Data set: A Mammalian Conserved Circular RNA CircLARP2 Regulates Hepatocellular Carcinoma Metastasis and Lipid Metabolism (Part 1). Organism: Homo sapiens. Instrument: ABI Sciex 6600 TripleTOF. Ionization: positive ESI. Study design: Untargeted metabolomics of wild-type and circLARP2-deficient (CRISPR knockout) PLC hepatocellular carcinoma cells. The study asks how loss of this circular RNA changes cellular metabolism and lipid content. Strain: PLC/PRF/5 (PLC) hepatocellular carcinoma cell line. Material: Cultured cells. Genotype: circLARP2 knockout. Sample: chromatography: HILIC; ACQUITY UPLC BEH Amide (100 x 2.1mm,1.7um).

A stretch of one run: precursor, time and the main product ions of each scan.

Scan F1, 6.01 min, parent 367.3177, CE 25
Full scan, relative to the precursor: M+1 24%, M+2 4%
w, below 5% | 80.948 81.070 83.086 90.977 95.086 97.101 257.856 325.870 344.973
vs, above 50% of base peak | 367.318

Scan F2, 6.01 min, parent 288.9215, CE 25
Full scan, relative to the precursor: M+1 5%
w, below 5% | 213.776 288.922
vs, above 50% of base peak | 90.977 220.934

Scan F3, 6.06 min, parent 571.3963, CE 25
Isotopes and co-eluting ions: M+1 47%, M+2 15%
w, below 5% | 89.060 90.977 202.099 203.054 311.785 355.832
vs, above 50% of base peak | 571.396

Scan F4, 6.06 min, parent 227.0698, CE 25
w, below 5% | 81.070 95.086 97.101 102.128 102.971 107.086 109.101 120.981 137.132 145.017 162.007 163.111 167.013 167.070 181.037 184.100 186.043 189.112 191.107 209.116 209.153
m, 5-20% | 125.096 125.986 158.964 163.027
s, 20-50% | 84.960 143.997
vs, above 50% of base peak | 90.977

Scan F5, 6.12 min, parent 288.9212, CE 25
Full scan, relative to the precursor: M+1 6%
w, below 5% | 261.961 288.921
vs, above 50% of base peak | 90.977 220.934

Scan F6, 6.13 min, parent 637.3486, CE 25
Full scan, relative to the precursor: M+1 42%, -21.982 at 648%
w, below 5% | 90.977 184.073 204.864 216.208 417.954 489.263 555.242
vs, above 50% of base peak | 637.349

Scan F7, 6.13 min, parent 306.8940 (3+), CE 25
w, below 5% | 77.768 82.261 91.192 95.086 121.726 130.805 135.083 149.022 151.110 248.886 261.184 262.545 271.169 275.203 289.214 343.309 579.835
m, 5-20% | 158.964 216.899 238.907 260.887 289.180
vs, above 50% of base peak | 90.977

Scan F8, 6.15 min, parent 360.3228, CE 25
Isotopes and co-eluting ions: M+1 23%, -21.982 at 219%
w, below 5% | 278.926
vs, above 50% of base peak | 360.323

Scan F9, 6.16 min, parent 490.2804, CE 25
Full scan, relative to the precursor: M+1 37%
w, below 5% | 80.948 90.977 93.984 152.946 170.958 220.934 422.802 473.289
vs, above 50% of base peak | 360.323

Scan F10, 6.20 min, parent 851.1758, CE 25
w, below 5% | 120.154 346.285 411.271 453.785 554.184 578.510
m, 5-20% | 184.073 363.789 381.801 426.798 494.812 507.817 512.822 551.506 577.515 699.108 745.116 763.123
s, 20-50% | 653.100
vs, above 50% of base peak | 471.795 489.805

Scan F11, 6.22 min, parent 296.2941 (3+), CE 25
w, below 5% | 80.948 81.070 83.086 95.086 100.076 109.101 111.117 114.092 121.101 123.117 125.096 125.132 128.106 135.117 137.133 142.122 149.132 156.138 163.148 232.927 250.938 278.219 279.232
m, 5-20% | 90.977 97.101 261.257 279.268
vs, above 50% of base peak | 296.294

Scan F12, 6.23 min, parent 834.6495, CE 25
w, below 5% | 86.097 255.095 283.121 299.060 432.277 551.122 764.605
m, 5-20% | 215.146 239.096 293.142 360.323 393.269 405.232 407.248 410.273 438.263 451.306 455.270 469.322 496.236 497.241 728.582 792.602
s, 20-50% | 423.243 437.221
vs, above 50% of base peak | 184.073 391.253 409.263

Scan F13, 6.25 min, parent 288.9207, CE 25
w, below 5% | 127.039 271.170 288.922
vs, above 50% of base peak | 90.977 220.934

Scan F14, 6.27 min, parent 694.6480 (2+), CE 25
w, below 5% | 75.557 80.949 98.647 146.755 216.003 291.935 314.086 335.596 336.692 368.853 378.330 385.041 438.081
m, 5-20% | 184.073 377.828 526.482
s, 20-50% | 357.816 525.981
vs, above 50% of base peak | 357.314

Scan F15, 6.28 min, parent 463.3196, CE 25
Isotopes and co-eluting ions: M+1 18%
w, below 5% | 90.977 363.789 381.802 412.309 417.317 435.324 436.345
m, 5-20% | 376.288 463.319
s, 20-50% | 394.298
vs, above 50% of base peak | 422.293

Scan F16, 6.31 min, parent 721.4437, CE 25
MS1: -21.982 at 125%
w, below 5% | 90.977 183.091 208.087 215.912
m, 5-20% | 184.073 293.126 376.166 377.175 429.327
vs, above 50% of base peak | 419.222 721.443

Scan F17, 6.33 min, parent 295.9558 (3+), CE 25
w, below 5% | 80.948 81.070 83.086 95.086 97.102 109.101 111.117 114.091 121.101 123.117 125.096 135.117 141.127 167.142 168.963 215.506 228.037 233.226 260.207 261.224 261.964 295.958 341.473
m, 5-20% | 261.258 278.218 279.232 279.268
vs, above 50% of base peak | 90.977

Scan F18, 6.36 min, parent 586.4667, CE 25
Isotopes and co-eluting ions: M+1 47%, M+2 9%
w, below 5% | 102.091 568.457
s, 20-50% | 284.294
vs, above 50% of base peak | 586.467

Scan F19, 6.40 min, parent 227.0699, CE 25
w, below 5% | 81.070 95.086 97.101 102.970 107.085 109.101 120.981 121.102 125.096 135.117 137.132 145.017 162.007 163.111 167.013 167.069 184.099 186.043 189.112 191.106 209.116 209.151
m, 5-20% | 125.986 158.964 163.027
s, 20-50% | 84.960 143.997
vs, above 50% of base peak | 90.977

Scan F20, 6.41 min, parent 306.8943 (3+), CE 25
w, below 5% | 95.085 109.101 121.101 135.140 179.037 243.173 261.184 271.169 326.333 383.650 465.437 651.412 715.425
m, 5-20% | 158.964 216.899 238.907 260.888 289.178
vs, above 50% of base peak | 90.977

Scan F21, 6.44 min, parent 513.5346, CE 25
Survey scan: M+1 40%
w, below 5% | 457.285
s, 20-50% | 513.535
vs, above 50% of base peak | 256.263 284.294

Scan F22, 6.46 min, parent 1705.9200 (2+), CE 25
s, 20-50% | 77.176 86.097 148.978 214.989 324.146 324.750 550.307 591.291 600.349 1028.564 1099.610
vs, above 50% of base peak | 251.151 437.230 520.254 609.301 899.506 915.482

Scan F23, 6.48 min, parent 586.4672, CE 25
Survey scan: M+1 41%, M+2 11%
w, below 5% | 527.344 568.458
s, 20-50% | 284.294
vs, above 50% of base peak | 586.467

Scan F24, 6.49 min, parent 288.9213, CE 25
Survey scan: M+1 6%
w, below 5% | 288.922
vs, above 50% of base peak | 90.977 220.934

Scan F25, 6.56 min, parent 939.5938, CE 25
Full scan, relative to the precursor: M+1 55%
w, below 5% | 661.403
vs, above 50% of base peak | 939.592

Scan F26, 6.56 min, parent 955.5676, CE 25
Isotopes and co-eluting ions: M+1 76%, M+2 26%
vs, above 50% of base peak | 955.567

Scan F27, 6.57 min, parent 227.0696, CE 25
w, below 5% | 81.070 93.070 95.086 97.101 102.970 107.086 109.101 120.981 121.101 125.096 137.132 145.017 162.007 163.112 167.013 167.069 184.098 186.044 189.112 191.107 209.116 209.153
m, 5-20% | 125.986 158.964 163.028
s, 20-50% | 84.960 143.997
vs, above 50% of base peak | 90.977

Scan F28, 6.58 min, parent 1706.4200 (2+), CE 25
s, 20-50% | 75.690 88.060 104.107 114.192 129.481 144.124 152.688 153.352 159.798 238.771 240.656 320.160 368.051 393.162 520.252 551.313 591.295 621.351 734.426 738.361 899.515 915.466 1337.626 1338.597 2602.929
vs, above 50% of base peak | 437.228 550.316

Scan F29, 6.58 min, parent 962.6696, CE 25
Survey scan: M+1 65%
w, below 5% | 76.933 96.025 219.176 253.803 293.106 527.384 749.429 787.488
m, 5-20% | 213.755 563.231 581.236 583.365 619.290 637.300 639.423 675.354 693.366 731.417
s, 20-50% | 415.176 471.236 527.299
vs, above 50% of base peak | 962.670

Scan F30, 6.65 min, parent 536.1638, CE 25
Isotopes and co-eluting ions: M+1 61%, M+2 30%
w, below 5% | 80.949 86.097 106.870 125.000 149.045 216.272 239.095 262.923 281.051 297.080
m, 5-20% | 90.977 167.055 330.844 344.976 359.029 415.035 503.105
s, 20-50% | 184.073
vs, above 50% of base peak | 104.107 299.061
